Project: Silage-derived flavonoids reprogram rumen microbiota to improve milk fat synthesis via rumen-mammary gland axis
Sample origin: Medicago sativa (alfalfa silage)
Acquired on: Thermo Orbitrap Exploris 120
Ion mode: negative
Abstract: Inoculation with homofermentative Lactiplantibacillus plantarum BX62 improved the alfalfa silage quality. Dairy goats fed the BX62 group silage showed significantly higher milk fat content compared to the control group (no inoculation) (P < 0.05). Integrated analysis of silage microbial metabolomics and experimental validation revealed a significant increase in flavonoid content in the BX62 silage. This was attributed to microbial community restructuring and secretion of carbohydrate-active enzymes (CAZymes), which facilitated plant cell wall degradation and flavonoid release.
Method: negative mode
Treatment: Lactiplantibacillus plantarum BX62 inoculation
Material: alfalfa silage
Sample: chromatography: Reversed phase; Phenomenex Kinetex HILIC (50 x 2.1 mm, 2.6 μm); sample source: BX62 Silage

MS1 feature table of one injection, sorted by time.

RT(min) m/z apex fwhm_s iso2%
3.10 599.2114 1.2e6 14 -
3.10 645.2521 1.2e6 4 -
3.10 329.1704 1.1e6 3 -
3.10 1016.3083 1.0e6 7 -
3.10 960.1969 2.6e6 3 -
3.10 147.0445 2.1e6 3 -
3.10 355.1023 1.6e6 4 -
3.10 605.1847 9.9e5 4 -
3.11 553.2059 6.0e6 4 -
3.11 813.1487 5.2e6 4 -
3.11 663.2651 4.9e6 3 -
3.11 459.1278 3.4e6 8 -
3.11 695.1701 2.8e6 4 -
3.11 503.2477 2.4e6 3 -
3.11 271.0601 1.5e6 3 -
3.11 559.2012 1.1e6 4 -
3.11 367.1017 4.3e6 4 -
3.11 287.1851 3.5e6 3 -
3.11 273.1331 3.3e6 3 -
3.11 397.1133 2.6e6 6 -
3.11 466.1735 2.6e6 4 -
3.11 403.1382 2.1e6 7 -
3.11 651.3113 2.0e6 5 -
3.11 794.2133 1.9e6 3 -
3.11 369.1323 1.8e6 2 -
3.11 531.1702 1.6e6 7 -
3.11 539.2248 1.6e6 9 -
3.11 301.1756 1.6e6 4 -
3.11 510.1860 1.4e6 4 -
3.11 295.1175 1.4e6 5 -
3.11 417.1171 1.3e6 7 -
3.12 363.1283 6.4e6 4 -
3.12 479.0812 4.9e6 5 -
3.12 583.2012 4.0e6 3 -
3.12 462.2148 3.1e6 7 -
3.12 320.2145 2.3e6 6 -
3.12 275.1486 1.7e6 4 -
3.12 363.0704 1.4e6 3 -
3.12 293.0657 1.2e6 3 -
3.12 200.0919 1.1e6 4 -
3.13 943.1748 5.2e6 4 -
3.13 1033.7076 2.6e6 4 -
3.13 781.3074 2.2e6 4 -
3.13 435.1858 2.0e6 3 -
3.13 464.0940 1.5e6 4 -
3.13 400.2324 1.1e6 15 -
3.13 258.0976 1.1e6 6 -
3.13 364.1742 9.8e5 2 -
3.13 397.1391 1.8e6 2 -
3.13 725.3002 1.6e6 3 -
3.13 378.1540 1.6e6 3 -
3.13 363.2255 1.4e6 5 -
3.13 421.1857 1.1e6 2 -
3.13 345.0963 1.1e6 2 -
3.14 757.1956 7.0e6 4 -
3.14 1011.2005 6.4e6 2 24
3.14 945.1896 5.2e6 5 -
3.14 419.1693 5.1e6 3 -
3.14 696.1769 4.8e6 3 -
3.14 395.1245 3.3e6 3 -
3.14 467.1577 2.4e6 8 -
3.14 268.1045 1.9e6 3 -
3.14 207.0653 1.6e6 3 -
3.14 629.2217 1.5e6 7 -
3.14 461.1465 1.5e6 5 -
3.14 615.2407 1.4e6 5 -
3.14 295.0614 1.1e6 2 -
3.14 369.0811 9.8e5 4 -
3.14 819.2321 4.9e6 4 -
3.14 305.1050 4.5e6 5 -
3.14 429.1747 4.2e6 5 -
3.14 259.1175 3.6e6 5 -
3.14 329.0646 3.4e6 5 -
3.14 708.1754 3.3e6 3 -
3.14 383.1254 3.2e6 4 -
3.14 867.3262 2.6e6 3 -
3.14 309.0173 2.6e6 4 -
3.14 413.1461 2.4e6 3 -
3.14 767.2585 2.3e6 4 -
3.14 392.1692 2.2e6 3 -
3.14 462.1896 1.8e6 3 -
3.14 89.0264 1.7e6 2 -
3.14 795.1821 1.7e6 3 -
3.14 397.1982 1.4e6 6 -
3.14 392.0724 1.3e6 7 -
3.14 458.2376 1.0e6 15 -
3.15 1018.2011 3.7e6 3 -
3.15 387.1069 1.9e6 5 -
3.15 330.1544 1.3e6 3 -
3.15 246.0762 1.2e6 4 -
3.15 371.1330 1.1e6 4 -
3.15 533.1865 1.0e6 3 -
3.15 457.1713 1.0e6 3 -
3.15 1021.2209 1.0e6 2 -
3.16 339.1221 6.9e6 3 -
3.16 477.1018 3.6e6 3 -
3.16 681.1712 3.3e6 3 -
3.16 417.1537 2.7e6 3 -
3.16 400.0698 1.9e6 4 -
3.16 449.1641 1.7e6 2 -
3.16 860.1831 1.6e6 6 -
3.16 242.1024 1.5e6 4 -
3.16 649.1747 1.1e6 3 -
3.16 930.1857 5.9e6 4 -
3.16 327.1224 5.4e6 3 -
3.16 114.0555 4.9e6 136 -
3.16 517.1902 3.6e6 4 -
3.16 120.0119 3.2e6 3 -
3.16 285.1332 2.2e6 7 -
3.16 842.1697 1.9e6 4 -
3.16 857.6763 1.6e6 4 -
3.16 445.1332 1.4e6 7 -
3.16 801.1470 1.1e6 3 -
3.16 609.1510 1.0e6 5 -
3.17 1003.6976 4.0e6 4 -
3.17 915.6821 3.5e6 5 -
3.17 300.1437 3.2e6 5 -
3.17 144.0448 2.9e6 2 -
3.17 391.1602 2.6e6 9 -
3.17 667.1859 2.3e6 3 -
3.17 424.2172 2.3e6 5 -
3.17 421.0934 1.8e6 3 -
3.17 680.1648 1.7e6 4 -
3.17 635.1595 1.4e6 3 -
3.17 265.1199 1.4e6 2 -
3.17 273.1232 1.4e6 3 -
3.17 211.1329 1.3e6 3 -
3.17 375.2007 1.3e6 14 -
3.17 395.1590 1.3e6 2 -
3.17 561.2184 1.2e6 10 -
3.17 541.1571 1.2e6 3 -
3.17 312.1229 1.0e6 2 -
3.17 451.0652 6.2e6 3 -
3.17 289.1644 4.6e6 7 -
3.17 391.0653 4.4e6 6 -
3.17 341.1379 4.3e6 3 -
3.17 247.1540 3.5e6 3 -
3.17 843.1986 2.6e6 3 -
3.17 783.1381 2.1e6 5 -
3.17 808.2108 1.8e6 2 -
3.17 95.2429 1.6e6 4 -
3.17 475.1579 1.5e6 2 -
3.17 319.1750 1.5e6 4 -
3.17 616.1941 1.3e6 7 -
3.17 769.1591 1.1e6 2 -
3.17 377.1710 1.1e6 2 -
3.17 333.1546 1.0e6 5 -
3.17 671.2156 1.0e6 2 -
3.18 91.0549 4.7e6 3 -
3.18 793.2064 4.6e6 2 -
3.18 393.0813 3.3e6 2 -
3.18 988.1910 3.1e6 6 -
3.18 811.3139 3.0e6 6 -
3.18 619.1933 2.8e6 3 -
3.18 135.0445 2.1e6 3 -
3.18 643.2375 1.8e6 3 -
3.18 725.1433 1.8e6 2 -
3.18 295.0811 1.7e6 3 -
3.18 506.2124 1.4e6 4 -
3.18 461.1801 1.4e6 3 -
3.18 279.1225 1.2e6 2 -
3.18 721.3255 1.1e6 2 -
3.19 799.1688 5.1e6 4 -
3.19 915.1802 4.1e6 6 -
3.19 299.0546 3.9e6 4 -
3.19 263.0549 3.2e6 4 -
3.19 778.2013 2.9e6 5 -
3.19 703.1331 2.8e6 6 -
3.19 527.2110 2.1e6 4 -
3.19 779.2886 1.9e6 6 -
3.19 567.1851 1.6e6 9 -
3.19 377.1446 1.5e6 3 -
3.19 435.2947 1.3e6 6 -
3.19 315.1437 1.3e6 9 -
3.19 803.2343 1.2e6 9 -
3.19 809.2160 1.1e6 2 -
3.19 517.2263 1.1e6 3 -
3.19 796.1989 1.1e6 4 -
3.19 511.1152 5.8e6 7 -
3.19 314.6180 3.7e6 3 -
3.19 615.1901 3.5e6 7 -
3.19 399.5824 3.5e6 4 -
3.19 259.1539 2.5e6 5 -
3.20 678.1652 3.5e6 3 -
3.20 577.2382 3.1e6 3 -
3.20 143.0707 2.2e6 3 -
3.20 706.3201 1.9e6 3 -
3.20 387.0735 5.4e6 3 -
3.20 437.0498 5.0e6 5 -
3.20 227.1278 4.8e6 4 -
3.20 575.3055 4.2e6 2 -
3.20 331.2112 3.9e6 3 -
3.20 475.0865 3.9e6 4 -
3.20 553.2063 3.9e6 4 -
3.20 421.0551 3.8e6 3 -
3.20 350.1441 2.3e6 3 -
3.20 307.0917 1.7e6 7 -
3.20 319.0448 1.6e6 5 -
3.20 328.1751 1.4e6 4 -
3.20 401.1230 1.3e6 5 -
3.20 271.1901 1.2e6 3 -
3.20 307.1664 1.1e6 2 -
3.21 406.0886 4.0e6 5 -
3.21 262.0710 2.6e6 4 -
3.21 358.1490 2.5e6 4 -
3.21 617.2797 2.3e6 3 -
3.21 309.1318 1.4e6 5 -
3.22 311.1488 3.8e6 5 -
3.22 284.1489 1.5e6 3 -
3.22 812.3186 1.4e6 6 -
3.22 223.1078 1.3e6 3 -
3.22 973.6872 1.2e6 8 -
3.22 344.1696 1.1e6 3 -
3.22 483.2218 1.0e6 1 -
3.22 892.2485 9.8e5 7 -
3.22 197.1174 8.2e6 3 -
3.22 613.2280 3.4e6 4 -
3.22 258.1337 2.6e6 3 -
3.22 342.1539 1.9e6 3 -
3.22 787.2062 1.6e6 4 -
3.22 271.0601 1.5e6 3 -
3.22 347.1699 1.5e6 4 -
3.22 483.1395 1.2e6 4 -
3.22 540.1969 9.9e5 2 -
3.23 496.1099 5.9e6 5 -
3.23 273.1695 4.0e6 10 -
3.23 813.1871 3.4e6 3 -
3.23 303.0893 3.3e6 4 -
3.23 900.1752 2.7e6 6 -
3.23 307.0809 2.3e6 3 -
3.23 343.0807 2.1e6 3 -
3.23 509.1098 1.8e6 5 -
3.23 522.1840 1.6e6 4 -
3.23 679.2597 1.3e6 4 -
3.23 695.2894 1.2e6 5 -
3.23 639.1613 1.1e6 7 -
3.23 544.2497 1.0e6 2 -
3.23 373.1486 7.5e6 4 -
3.23 621.1439 7.4e6 3 -
3.23 392.1735 6.1e6 3 -
3.23 343.1534 4.5e6 3 -
3.23 501.1464 3.1e6 6 -
3.23 321.1176 2.6e6 4 -
3.23 672.1490 2.1e6 3 -
3.23 447.1642 2.0e6 3 -
3.23 787.2791 2.0e6 3 -
3.23 313.1645 2.0e6 4 -
3.23 385.0651 1.6e6 3 -
3.23 619.1641 1.5e6 3 -
3.23 356.1694 1.1e6 2 -
3.23 331.0449 1.0e6 4 -
3.24 275.1851 6.1e6 6 -
3.24 225.1122 4.1e6 7 -
3.24 294.1334 4.0e6 3 -
3.24 216.1231 3.7e6 3 -
3.24 399.1312 2.9e6 4 -
3.24 316.1387 2.5e6 3 -
3.24 132.0782 2.2e6 2 -
3.24 493.1491 2.2e6 2 -
3.24 363.2379 2.0e6 4 -
3.24 549.1958 1.9e6 3 -
3.24 207.0653 1.9e6 3 -
3.24 265.0707 1.6e6 2 -
3.24 307.1306 1.5e6 3 -
3.24 409.2348 1.5e6 6 -
3.24 766.1895 1.4e6 5 -
3.24 510.0988 1.4e6 13 -
3.24 687.1546 1.2e6 2 -
3.24 891.2418 1.2e6 6 -
3.24 279.0991 1.2e6 3 -
3.24 407.0902 1.1e6 2 -
3.25 341.1014 6.0e6 3 -
3.25 269.0443 5.8e6 5 -
3.25 431.1696 3.5e6 3 -
3.25 299.1487 3.1e6 5 -
3.25 648.1542 3.0e6 3 -
3.25 330.1542 2.3e6 4 -
3.25 297.1694 1.7e6 7 -
3.25 736.1789 1.5e6 4 -
3.25 885.6715 1.3e6 6 -
3.25 621.0530 1.3e6 3 -
3.25 91.9084 1.2e6 5 -
3.25 71.2460 1.2e6 3 -
3.25 331.1389 1.1e6 9 -
3.25 315.1074 1.0e6 2 -
3.25 599.1374 9.9e5 2 -
3.25 347.0871 9.9e5 4 -
3.25 597.1958 3.4e6 4 -
3.25 489.1382 2.5e6 4 -
3.25 273.0757 2.1e6 3 -
3.25 346.1677 1.8e6 4 -
3.25 265.1433 1.7e6 7 -
3.25 77.0392 1.7e6 2 -
3.25 445.0760 1.4e6 4 -
3.25 306.1180 1.4e6 2 -
3.25 839.3098 1.4e6 5 -
3.25 265.0470 1.3e6 2 -
3.25 967.2841 1.1e6 5 -
3.25 455.0602 1.1e6 2 -
3.26 384.0756 4.7e6 4 -
3.26 167.0342 4.3e6 3 -
3.26 157.0863 1.5e6 5 -
3.26 769.1584 1.4e6 5 -
3.26 302.1592 1.4e6 3 -
3.26 705.2509 1.3e6 3 -
3.26 644.2599 1.2e6 4 -
3.26 264.1230 1.1e6 3 -
3.26 649.2331 1.1e6 6 -
3.26 314.1595 1.0e6 3 -
3.26 301.0704 9.9e5 2 -
3.26 312.1229 2.6e6 3 -
3.26 812.1596 1.9e6 4 -
3.26 885.1695 1.6e6 5 -
3.26 409.1750 1.4e6 2 -
3.27 494.1049 6.8e6 6 -
3.27 211.0238 5.9e6 3 -
3.27 581.2009 5.3e6 3 -
3.27 257.1383 3.3e6 5 -
3.27 317.0289 3.0e6 5 -
3.27 414.2115 1.8e6 4 -
3.27 489.1016 1.4e6 4 -
3.27 404.1925 1.4e6 2 -
3.27 209.1173 1.3e6 10 -
3.27 264.0629 1.2e6 2 -
3.27 391.0833 6.2e6 4 -
3.27 449.1647 6.1e6 4 -
3.27 308.1489 5.8e6 3 -
3.27 517.2263 5.5e6 4 -
3.27 403.1510 4.5e6 3 33
3.27 357.1326 4.0e6 3 -
3.27 263.1277 3.9e6 3 -
3.27 317.1592 3.6e6 5 -
3.27 145.0863 3.1e6 4 -
3.27 151.0030 2.8e6 3 -
3.27 151.0394 2.7e6 3 -
3.27 235.0601 2.6e6 3 -
3.27 783.1760 2.5e6 4 -
3.27 801.2216 2.5e6 4 -
3.27 315.0134 1.5e6 6 -
3.27 367.1745 1.4e6 4 -
3.27 337.1068 1.4e6 3 -
3.27 380.1908 1.4e6 9 -
3.27 670.3107 1.3e6 5 -
3.27 265.0992 1.1e6 2 -
3.28 413.1266 6.3e6 4 -
3.28 171.1018 5.5e6 4 -
3.28 289.0341 5.5e6 3 -
3.28 430.1699 3.3e6 3 -
3.28 875.3664 2.4e6 4 -
3.28 213.1122 2.1e6 3 -
3.28 561.1599 2.0e6 3 -
3.28 721.3260 1.6e6 4 -
3.28 495.0928 1.5e6 8 -
3.28 359.1697 1.5e6 5 -
3.28 537.2104 1.3e6 4 -
3.28 169.0135 1.3e6 4 -
3.28 527.1025 1.2e6 5 -
3.28 181.0497 1.2e6 7 -
3.28 307.1538 1.1e6 3 -
3.28 456.2954 1.1e6 4 -
3.28 612.2336 9.9e5 3 -
3.29 650.2260 1.7e6 3 -
3.29 345.0602 1.3e6 4 -
3.29 873.3511 1.2e6 4 -
3.29 797.6564 1.3e6 4 -
3.29 640.3003 1.3e6 4 -
3.30 313.0704 6.0e6 3 -
3.30 607.1646 4.4e6 3 -
3.30 267.1357 2.3e6 3 -
3.30 534.2476 1.9e6 3 -
3.30 525.1381 1.9e6 4 -
3.30 549.1229 1.8e6 3 -
3.30 200.1283 1.8e6 3 -
3.30 445.1489 1.6e6 3 -
3.30 407.0976 1.6e6 2 -
3.30 495.7024 1.6e6 4 -
3.30 303.2164 1.6e6 5 -
3.30 237.0758 1.5e6 5 -
3.30 361.1380 1.0e6 2 -
3.30 661.2490 6.5e6 5 -
3.30 267.1590 5.6e6 3 -
3.30 125.0966 3.8e6 3 -
3.30 399.0918 3.7e6 3 -
3.30 183.1018 3.1e6 8 -
3.30 278.1385 3.1e6 3 -
3.30 338.1959 2.6e6 3 -
3.30 348.2022 2.5e6 3 -
3.30 268.0577 2.5e6 3 -
3.30 550.2509 2.0e6 3 -
3.30 247.1539 1.9e6 4 -
3.30 390.1576 1.9e6 5 -
3.30 637.2149 1.5e6 5 -
3.30 593.1122 1.4e6 3 -
3.30 486.7292 1.3e6 4 -
3.30 327.1225 1.2e6 3 -
3.30 444.1127 1.1e6 4 -
3.30 446.1952 1.1e6 2 -
3.30 585.1804 1.0e6 6 -
3.30 149.0601 9.8e5 2 -
3.31 943.1749 5.5e6 5 19
